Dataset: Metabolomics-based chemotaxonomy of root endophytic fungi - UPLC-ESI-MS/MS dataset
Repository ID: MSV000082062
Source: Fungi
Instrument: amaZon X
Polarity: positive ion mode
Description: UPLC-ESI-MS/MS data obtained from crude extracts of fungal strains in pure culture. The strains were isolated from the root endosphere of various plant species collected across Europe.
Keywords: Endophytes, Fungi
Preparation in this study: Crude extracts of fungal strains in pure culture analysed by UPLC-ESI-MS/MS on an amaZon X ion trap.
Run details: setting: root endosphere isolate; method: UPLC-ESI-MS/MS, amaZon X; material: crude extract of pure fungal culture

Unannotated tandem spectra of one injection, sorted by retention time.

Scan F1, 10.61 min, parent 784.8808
Peak m/z,int
511.0532,706
520.2325,823
535.1542,721
700.3099,738
727.1519,709
746.1160,773
748.2747,899
749.4263,699
768.2676,854
782.4545,999

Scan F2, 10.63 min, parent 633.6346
Peak m/z,int
259.8977,226
404.9865,999
545.3572,199
550.8312,215
551.1327,353
552.2007,187
565.1502,316
572.3400,294
596.1570,213
614.3494,265

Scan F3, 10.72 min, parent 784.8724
Peak m/z,int
502.0540,346
504.2192,296
521.1035,536
521.8827,271
589.1776,999
590.1832,868
615.1772,261
738.7409,300
765.4636,503
767.0314,277

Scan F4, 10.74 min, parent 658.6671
Peak m/z,int
415.0609,158
459.0368,999
460.0573,172
594.2313,84
627.2026,96
639.1542,86
639.3384,86
640.1622,163
641.0655,200
641.3984,110

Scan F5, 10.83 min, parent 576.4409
Peak m/z,int
208.9174,215
209.9099,34
264.1376,127
265.1346,39
282.1202,102
300.1215,84
508.1684,999
509.1644,267
510.1758,65
558.2794,26

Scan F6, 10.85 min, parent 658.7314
Peak m/z,int
282.9398,126
459.0519,999
575.0795,208
613.2064,128
618.1787,152
639.1729,180
639.4884,120
641.2078,738
642.5546,210
657.1918,129

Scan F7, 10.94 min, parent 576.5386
Peak m/z,int
208.9153,339
264.1107,304
282.1110,106
346.2407,53
447.8363,53
508.1792,999
509.1107,261
556.7723,82
558.4254,54
560.2574,81

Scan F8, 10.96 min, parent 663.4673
Peak m/z,int
377.8873,962
495.1236,587
523.4503,964
551.1534,999
552.1925,912
564.2034,624
576.9874,569
580.9153,614
607.2798,593
645.3978,836

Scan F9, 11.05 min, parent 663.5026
Peak m/z,int
378.1433,236
523.2705,999
539.0964,190
543.2448,295
551.1624,992
594.1539,243
607.2720,740
616.3345,193
644.2113,393
645.3523,363

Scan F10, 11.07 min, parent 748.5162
Peak m/z,int
329.9799,557
357.9973,182
589.2090,186
612.0669,268
612.2978,148
613.1942,230
665.2111,272
680.2245,999
681.0131,158
681.3445,185

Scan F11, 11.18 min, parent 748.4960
Peak m/z,int
552.3083,307
612.2583,613
631.4005,272
663.2502,352
665.2379,645
667.2620,432
679.2571,418
680.2592,999
713.2719,347
729.7666,325

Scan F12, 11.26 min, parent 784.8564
Peak m/z,int
309.8253,259
408.9413,289
489.9916,269
550.5535,191
696.0863,313
697.1592,284
716.1483,235
716.3516,219
767.5810,257
782.4822,999

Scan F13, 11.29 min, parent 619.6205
Peak m/z,int
287.9800,44
317.0635,46
476.9951,31
499.1921,999
500.2530,250
501.2294,48
539.2384,103
552.1373,31
601.0714,96
602.5530,34

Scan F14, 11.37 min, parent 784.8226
Peak m/z,int
377.9414,736
386.9456,696
571.2013,539
701.1572,581
714.1503,652
716.1286,999
766.1360,959
768.3148,669
782.5013,725
782.7468,594

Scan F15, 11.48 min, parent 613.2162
Peak m/z,int
411.0385,76
411.9137,64
465.9989,90
531.0963,999
532.1124,689
533.1497,61
545.0671,66
545.3007,130
593.2030,92
597.3190,124

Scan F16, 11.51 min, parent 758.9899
Peak m/z,int
619.1772,444
641.1475,237
677.0013,282
685.3899,328
689.4249,350
739.4818,999
742.1829,385
742.3892,253
743.2790,414
757.4312,360

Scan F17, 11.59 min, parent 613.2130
Peak m/z,int
237.8663,183
317.0571,343
328.9354,205
531.0500,263
532.0896,513
545.1210,215
593.2348,999
594.1207,199
595.2890,512
597.2695,339

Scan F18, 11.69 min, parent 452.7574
Peak m/z,int
172.1569,91
184.1198,66
310.1984,130
311.2164,31
312.2069,999
313.2490,250
314.2311,36

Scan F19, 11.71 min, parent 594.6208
Peak m/z,int
258.8921,124
311.9392,67
313.8928,51
328.0150,53
328.9999,80
411.9664,183
526.1945,999
527.1243,203
527.2759,73
528.0975,70

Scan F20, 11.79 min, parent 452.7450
Peak m/z,int
172.1566,94
184.1355,38
310.2067,114
312.1996,999
313.2305,215

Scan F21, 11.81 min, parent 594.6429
Peak m/z,int
283.1301,324
399.0117,248
411.9980,246
525.1398,537
526.1826,999
527.2179,453
537.2739,326
551.2356,340
575.1406,390
577.3279,351

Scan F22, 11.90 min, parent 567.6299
Peak m/z,int
165.0083,999
284.7734,75
335.0688,142
379.0224,79
435.0844,77
467.1670,95
485.0609,121
486.7549,91
499.1108,80
551.1315,107

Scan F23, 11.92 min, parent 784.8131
Peak m/z,int
407.1673,689
436.2252,432
638.0845,429
646.2379,483
715.1878,532
726.4034,430
749.5007,475
764.4379,999
765.4052,603
766.3098,559

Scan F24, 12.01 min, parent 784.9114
Peak m/z,int
378.0473,376
493.0810,444
501.1175,472
527.1843,999
529.1310,424
601.3959,650
666.2098,372
702.1888,414
723.4134,450
779.0219,505

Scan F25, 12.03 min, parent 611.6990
Peak m/z,int
299.0364,999
300.0057,142
317.0561,115
318.0062,28
333.0680,31
335.0363,722
336.0245,150
463.1567,22
592.4680,23

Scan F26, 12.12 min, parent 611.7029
Peak m/z,int
299.0275,999
299.9583,272
330.9698,79
335.0257,934
336.0323,107
339.9837,77
371.8658,88
423.0530,84
544.2683,307
592.5145,182

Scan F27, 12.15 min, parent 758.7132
Peak m/z,int
330.9282,310
401.0541,334
463.1052,999
503.0204,346
504.0692,307
676.1653,376
711.2168,301
713.3560,358
739.5637,493
741.5494,355

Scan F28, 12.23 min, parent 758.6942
Peak m/z,int
447.0906,251
463.1556,999
501.1450,343
503.2018,377
573.0885,239
675.3906,478
676.5168,283
739.5754,303
740.5259,275
741.3725,259

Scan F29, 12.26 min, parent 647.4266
Peak m/z,int
318.1778,435
333.0595,563
350.1183,969
393.0450,433
565.1489,999
566.2087,431
566.9861,482
629.3025,438
630.5786,735
645.4778,466

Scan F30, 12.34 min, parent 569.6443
Peak m/z,int
164.9991,999
165.9955,221
234.9150,57
283.2096,43
293.0223,40
311.1801,44
337.0380,138
405.1050,83
501.0489,59
527.1840,48

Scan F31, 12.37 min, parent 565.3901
Peak m/z,int
164.9998,999
315.0956,212
315.9289,115
333.0224,311
335.0522,139
519.0836,177
520.1765,133
546.1611,144
547.1787,111
548.1324,150

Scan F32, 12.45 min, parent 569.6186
Peak m/z,int
164.9833,999
165.9514,163
258.9631,174
293.0280,338
311.0652,185
338.9182,131
509.0648,180
550.2964,149
551.3137,158
552.2256,187

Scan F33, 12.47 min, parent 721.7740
Peak m/z,int
339.0252,51
397.0732,999
398.0649,290
463.0918,74
464.0803,45
578.2385,134
579.2717,51
703.4326,68
704.3317,52
719.5000,193

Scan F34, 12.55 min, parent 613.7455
Peak m/z,int
299.0267,436
300.0220,67
301.0737,536
302.0242,76
317.0232,131
319.0490,52
335.0197,999
336.0287,159
337.0466,337
338.0278,48

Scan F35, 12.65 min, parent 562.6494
Peak m/z,int
193.9734,69
235.9319,82
303.9598,73
458.1693,142
476.1697,431
477.1599,172
494.1870,113
526.2902,233
544.2913,999
545.2583,303

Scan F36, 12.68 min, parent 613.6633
Peak m/z,int
255.1295,800
256.1772,352
283.1400,999
299.0672,304
301.0308,210
335.0876,743
337.0552,559
530.0786,207
576.2051,570
595.2926,342

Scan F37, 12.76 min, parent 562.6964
Peak m/z,int
235.9615,84
304.0387,81
458.1667,111
476.1555,206
477.1831,68
496.1504,104
526.2670,179
527.3121,89
544.2640,999
545.2458,358

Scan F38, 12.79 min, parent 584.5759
Peak m/z,int
293.0251,62
498.0875,119
499.1698,110
516.1581,999
517.1693,177
518.2509,81
541.3002,156
565.2513,287
566.2585,303
567.2860,118

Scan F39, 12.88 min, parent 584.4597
Peak m/z,int
293.0928,256
325.8029,222
351.0415,267
455.2614,224
503.0380,351
516.1211,901
541.3184,393
557.2950,390
565.2772,999
566.2975,431

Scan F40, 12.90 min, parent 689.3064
Peak m/z,int
404.9917,999
515.3080,238
517.2337,152
549.4674,185
559.2999,186
599.3231,184
629.3129,143
669.4280,253
670.2367,207
687.4504,618

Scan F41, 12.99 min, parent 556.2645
Peak m/z,int
194.0121,30
262.0042,124
304.0462,24
520.3497,156
521.3339,85
538.2559,999
538.4960,95
539.1685,388

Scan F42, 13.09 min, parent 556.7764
Peak m/z,int
193.8768,27
262.0306,94
520.2289,107
521.2213,55
538.2520,999
538.7474,24
539.2216,340
540.2191,68

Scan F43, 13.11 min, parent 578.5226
Peak m/z,int
258.8702,113
309.9435,46
311.8983,55
395.8841,52
492.0471,44
495.0740,100
510.1694,999
511.2014,322
530.2336,87
560.2378,109

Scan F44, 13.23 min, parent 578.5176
Peak m/z,int
241.9597,181
258.8846,243
447.1755,177
480.0524,164
495.0211,194
496.1323,174
510.1282,999
511.1220,239
530.2106,171
560.3048,148

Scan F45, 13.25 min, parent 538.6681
Peak m/z,int
254.2109,180
261.9580,243
262.1155,300
273.9162,219
300.0521,317
303.8725,412
508.0136,445
510.2737,296
520.2372,999
521.2354,501

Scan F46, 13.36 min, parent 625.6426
Peak m/z,int
315.0331,432
316.0536,78
333.0430,999
334.0096,191
335.0707,25
606.3142,28
607.3135,287
608.2676,72

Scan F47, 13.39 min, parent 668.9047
Peak m/z,int
283.1386,635
284.1280,134
311.1442,999
312.2296,132
315.7405,37
391.0977,60
493.1137,37
633.3046,58
651.2425,61
667.3950,39

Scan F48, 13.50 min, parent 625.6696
Peak m/z,int
288.9708,999
317.0875,600
332.9816,627
352.0531,477
369.9907,479
375.0089,798
398.1400,524
513.1157,379
563.3900,444
607.4445,694

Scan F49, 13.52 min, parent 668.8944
Peak m/z,int
311.0977,511
335.0276,761
375.0148,219
390.8795,392
466.0558,293
471.1247,957
475.1473,200
499.1466,999
585.2763,324
613.4598,249

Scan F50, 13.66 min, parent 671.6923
Peak m/z,int
332.9886,265
443.0684,746
471.1190,558
473.0664,286
483.2092,274
499.0295,999
500.1702,543
527.1443,632
543.2367,331
599.2657,372

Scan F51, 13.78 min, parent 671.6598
Peak m/z,int
335.1148,409
391.0977,377
415.1156,328
515.0551,265
591.1852,280
613.2591,275
625.3017,999
626.1693,399
626.4078,300
627.1352,267

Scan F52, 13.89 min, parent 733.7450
Peak m/z,int
282.9906,305
387.1469,359
469.3346,729
486.2410,434
561.2717,459
631.2410,313
646.3972,671
652.4907,306
653.2405,464
717.4283,999

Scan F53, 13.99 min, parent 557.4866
Peak m/z,int
220.8795,281
329.7221,195
420.0598,185
475.0941,256
509.8058,190
520.3151,548
538.2979,999
538.9000,200
539.3531,174
555.2783,191

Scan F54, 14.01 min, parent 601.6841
Peak m/z,int
282.1466,183
292.9593,385
396.2189,211
414.9717,999
447.9281,313
486.2405,268
502.1158,330
521.1094,612
582.5150,603
583.3635,791

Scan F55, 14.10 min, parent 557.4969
Peak m/z,int
219.1471,322
262.0175,385
457.1428,560
483.2707,240
490.1353,343
491.0220,235
497.3344,267
519.9283,251
538.2725,999
539.1327,851

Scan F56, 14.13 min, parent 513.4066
Peak m/z,int
190.8971,203
209.8045,214
229.8963,229
284.0528,348
375.2097,818
458.1779,393
494.9077,474
495.1115,999
496.2091,251
497.3344,293

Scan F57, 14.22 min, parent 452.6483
Peak m/z,int
278.9593,76
310.0678,208
310.2681,155
312.0884,999
312.3789,994
313.1585,353
369.9907,114
393.0453,118
407.1156,237
408.0217,66

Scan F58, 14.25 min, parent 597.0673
Peak m/z,int
279.0220,262
370.9317,368
414.1470,315
447.0975,306
465.0534,255
514.8710,475
515.3083,292
551.0219,282
579.2532,999
581.2686,246

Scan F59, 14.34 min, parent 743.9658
Peak m/z,int
499.1817,65
500.1516,62
517.1787,96
543.1962,999
544.2106,283
571.2942,54
663.3958,50
675.3436,92
676.4509,50
723.9648,45

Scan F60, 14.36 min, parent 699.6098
Peak m/z,int
385.1200,235
386.1753,86
499.1830,999
500.1508,296
501.1287,680
502.1902,283
519.1615,416
520.1618,137
653.2628,280
654.2850,177

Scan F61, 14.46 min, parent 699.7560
Peak m/z,int
324.0228,30
443.0702,53
471.0864,62
473.1592,51
499.1608,999
500.1710,180
500.9927,62
501.2506,43
519.1227,55
527.2323,82

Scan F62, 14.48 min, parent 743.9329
Peak m/z,int
503.2091,58
543.1521,298
543.3940,106
544.2249,243
586.3663,53
607.1742,117
663.4236,999
664.3089,583
665.5463,139
683.2449,72

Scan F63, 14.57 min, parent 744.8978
Peak m/z,int
543.2620,29
607.2018,114
607.3430,28
608.3059,60
663.3608,999
664.3130,531
665.4064,137
675.3051,22

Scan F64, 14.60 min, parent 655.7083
Peak m/z,int
375.1797,829
398.0233,776
454.9485,999
532.7722,881
534.1941,475
535.2153,538
539.3657,522
572.7764,659
598.2916,563
640.2795,498

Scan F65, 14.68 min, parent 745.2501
Peak m/z,int
607.3373,108
608.2158,50
608.4227,60
663.3825,487
663.8908,46
664.3550,999
665.3859,314
666.4265,73
709.4594,50
743.3610,49

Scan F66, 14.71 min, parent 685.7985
Peak m/z,int
258.9917,598
300.2719,523
435.0531,384
441.9592,386
487.0537,523
529.1782,500
558.0219,999
560.2407,866
603.2405,405
626.6467,389

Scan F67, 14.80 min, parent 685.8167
Peak m/z,int
271.8976,471
384.0217,510
389.0215,394
546.6157,492
569.4595,627
571.2573,505
602.1466,452
603.3056,999
657.1468,607
666.5551,804

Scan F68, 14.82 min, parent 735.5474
Peak m/z,int
378.9281,253
584.2408,467
615.2124,829
633.5220,273
653.2590,290
654.3015,999
655.3608,294
656.3730,359
663.6472,224
717.6479,758

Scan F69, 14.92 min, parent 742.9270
Peak m/z,int
409.9925,46
462.9907,52
601.4980,52
607.2383,46
645.2201,76
663.4041,999
663.8706,46
664.4431,256
665.2964,102
707.3030,60

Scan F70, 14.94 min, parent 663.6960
Peak m/z,int
347.0875,189
474.9777,180
521.2790,305
548.2733,191
551.0137,400
551.2223,341
552.2298,586
607.2845,999
608.8345,242
627.2720,192

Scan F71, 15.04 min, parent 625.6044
Peak m/z,int
307.1469,250
376.1142,529
390.9280,251
398.9879,399
425.0678,999
426.0526,639
511.1625,289
513.1066,258
533.3342,585
543.0798,350

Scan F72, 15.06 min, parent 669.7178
Peak m/z,int
300.9594,619
419.9280,530
429.0529,468
469.0294,999
484.0840,556
539.3877,502
559.1784,593
597.3344,635
632.3348,516
652.2719,640

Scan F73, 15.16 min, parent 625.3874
Peak m/z,int
226.8973,163
395.0851,127
444.1159,125
509.1158,110
519.2916,421
547.2727,342
548.4221,300
569.3657,143
623.4041,999
623.6100,361

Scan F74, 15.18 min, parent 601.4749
Peak m/z,int
176.9907,169
263.1155,148
349.0045,999
350.0106,172
415.0038,393
459.2677,192
487.3344,122
511.0220,134
546.1530,205
599.3955,233

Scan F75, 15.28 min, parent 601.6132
Peak m/z,int
276.8654,116
281.1781,249
327.2722,138
349.0975,999
350.0216,123
431.0215,92
471.1952,201
473.2720,182
503.0848,211
532.3965,101

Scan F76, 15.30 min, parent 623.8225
Peak m/z,int
214.9594,432
226.9910,456
271.0594,630
274.2092,488
277.0538,789
541.1160,454
547.2283,999
555.2408,452
579.0548,796
605.2722,434

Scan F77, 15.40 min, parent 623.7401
Peak m/z,int
390.8344,621
435.1140,136
465.1465,200
467.1474,282
469.2094,432
543.3026,186
553.2033,999
591.2441,137
606.0869,378
606.2113,279

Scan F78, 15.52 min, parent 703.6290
Peak m/z,int
419.0533,451
503.2408,999
569.2408,290
576.3347,246
577.1468,227
585.2406,215
622.0857,344
645.3967,491
659.3347,230
661.2404,388

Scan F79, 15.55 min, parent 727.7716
Peak m/z,int
482.3043,133
499.0995,160
499.2900,154
527.2474,999
528.1766,297
529.0364,100
558.3969,114
641.2413,279
682.2718,162
685.4286,90

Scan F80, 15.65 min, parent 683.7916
Peak m/z,int
330.8968,180
342.9592,177
374.8968,165
429.1469,274
455.0582,976
483.1833,999
518.6789,287
529.1465,190
599.2173,211
611.0848,286

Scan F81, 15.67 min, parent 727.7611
Peak m/z,int
413.0842,96
473.2718,68
561.3093,55
564.1467,53
576.0530,55
681.3011,999
681.4738,117
682.0003,55
682.3765,343
683.4006,140

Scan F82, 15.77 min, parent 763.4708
Peak m/z,int
525.2457,41
562.1055,51
643.6134,49
644.4219,53
681.3208,309
681.9127,43
682.3162,999
682.6484,73
683.3587,391
703.4755,105

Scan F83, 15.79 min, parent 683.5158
Peak m/z,int
401.0218,393
410.9910,360
419.9296,375
441.0841,299
483.1144,999
497.1780,425
505.0231,390
517.1837,425
601.0216,245
632.8035,309

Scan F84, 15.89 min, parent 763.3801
Peak m/z,int
412.9595,338
508.2094,198
582.2099,213
605.2091,211
643.4199,219
644.4280,224
679.8973,195
682.3849,999
683.4288,261
743.6712,272

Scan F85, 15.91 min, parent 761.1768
Peak m/z,int
482.9607,226
643.3868,245
680.2408,641
680.7750,309
681.3690,999
681.9426,244
682.4581,582
726.4594,339
731.3657,262
743.4968,357

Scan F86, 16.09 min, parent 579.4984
Peak m/z,int
194.8969,452
226.8033,382
227.9282,339
314.8959,324
434.9911,346
460.9908,999
509.0912,478
529.3032,326
561.3718,453
562.3969,606

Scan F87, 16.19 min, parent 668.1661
Peak m/z,int
381.2092,21
411.3968,22
541.0062,35
557.2091,22
584.3341,21
586.3008,260
586.6494,53
587.2888,999
588.2847,118

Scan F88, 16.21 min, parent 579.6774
Peak m/z,int
195.0219,376
226.8215,999
226.9850,423
284.0532,212
469.0045,280
495.1789,351
496.2409,300
499.1156,225
502.2094,245
561.1489,273

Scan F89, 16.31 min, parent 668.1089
Peak m/z,int
347.0214,166
355.9591,236
396.9916,262
418.9124,567
435.0412,310
447.3967,162
586.4338,503
587.3541,999
595.1780,271
666.4160,502

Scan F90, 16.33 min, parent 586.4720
Peak m/z,int
284.7430,201
311.1156,338
331.1157,319
465.0843,312
474.2414,201
505.0848,217
529.1292,359
530.2421,999
531.2094,278
532.1467,217

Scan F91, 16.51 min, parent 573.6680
Peak m/z,int
248.0531,33
288.9845,95
316.9672,999
318.0640,137
318.9589,28
371.8969,36
399.8347,49
413.1905,132
483.1469,48
501.3659,60

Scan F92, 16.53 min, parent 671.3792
Peak m/z,int
555.1907,207
567.2642,938
568.2965,407
568.5383,230
585.3405,999
586.4108,276
587.3385,218
611.3314,492
627.3767,810
669.4719,400

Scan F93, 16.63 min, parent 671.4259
Peak m/z,int
302.9594,199
446.9907,360
567.4134,488
568.2694,366
585.2391,999
602.3918,187
611.3827,340
627.3657,221
652.3398,288
669.2734,208

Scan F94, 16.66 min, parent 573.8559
Peak m/z,int
292.0218,779
316.9530,445
317.1345,999
416.0530,323
442.9906,513
504.7705,449
516.1817,425
527.0527,333
527.5222,394
556.2716,366

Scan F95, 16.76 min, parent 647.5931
Peak m/z,int
491.3655,28
527.2324,999
528.2473,301
529.1953,107
543.2528,45
553.6486,47
565.2293,88
566.1607,51
566.4076,27
567.2690,68

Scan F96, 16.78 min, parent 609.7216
Peak m/z,int
295.8344,636
309.1156,633
310.9605,999
400.0845,794
457.1371,351
525.8660,521
527.1548,763
529.2849,593
554.5573,558
591.2616,375

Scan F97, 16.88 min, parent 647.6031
Peak m/z,int
350.0192,30
377.2093,41
523.1490,35
527.2388,999
528.2104,365
529.2199,58
529.6055,46
565.2188,103
566.9316,64
567.2468,158

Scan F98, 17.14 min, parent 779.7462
Peak m/z,int
435.0845,30
562.6156,45
651.8366,29
659.3833,999
660.4188,369
661.3635,90
696.3183,31
698.3593,31
698.8679,29
699.0928,50

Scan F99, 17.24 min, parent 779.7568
Peak m/z,int
330.8344,66
356.0530,75
616.4597,96
659.3987,999
660.3109,103
660.6255,152
690.2101,66
698.4420,77
732.0532,76
762.2401,62
